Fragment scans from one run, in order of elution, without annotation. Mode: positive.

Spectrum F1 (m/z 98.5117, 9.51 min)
[83.9995, 12]  [87.0043, 86]  [88.9491, 5]  [90.9461, 38]  [93.0092, 7]  [95.0131, 11]  [95.9146, 9]  [96.0090, 100]  [97.0094, 12]

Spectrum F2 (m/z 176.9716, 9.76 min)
[90.9471, 100]  [91.0560, 8]  [97.0087, 10]  [100.9438, 9]  [107.9504, 30]  [108.9396, 7]  [108.9584, 11]  [114.9702, 9]  [116.9651, 8]  [117.9329, 8]
[125.0205, 7]  [125.9606, 39]  [128.9530, 15]  [131.0019, 8]  [131.9732, 11]  [132.9963, 9]  [135.0020, 11]  [135.9455, 40]  [153.9575, 22]  [159.9661, 10]
[167.0555, 9]  [170.9484, 10]

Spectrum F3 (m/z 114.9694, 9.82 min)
[74.9335, 9]  [78.0964, 3]  [90.9466, 100]  [91.9508, 20]  [100.9435, 8]  [108.9577, 40]  [110.9581, 12]  [114.9688, 10]

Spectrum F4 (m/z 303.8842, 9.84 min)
[90.9027, 15]  [129.8732, 15]  [133.1006, 15]  [156.8646, 18]  [157.0068, 16]  [162.8760, 23]  [162.9679, 17]  [172.8840, 16]  [180.8842, 32]  [190.8661, 14]
[196.8868, 17]  [197.8921, 29]  [198.8971, 52]  [199.8689, 15]  [208.8837, 26]  [211.8863, 14]  [213.8824, 27]  [226.8953, 100]  [231.8896, 16]  [236.8752, 13]
[241.8779, 27]  [253.8888, 34]

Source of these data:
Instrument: maXis
Study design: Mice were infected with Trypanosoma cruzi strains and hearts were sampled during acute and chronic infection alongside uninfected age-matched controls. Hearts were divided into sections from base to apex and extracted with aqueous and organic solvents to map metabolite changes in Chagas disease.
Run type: blank
Title: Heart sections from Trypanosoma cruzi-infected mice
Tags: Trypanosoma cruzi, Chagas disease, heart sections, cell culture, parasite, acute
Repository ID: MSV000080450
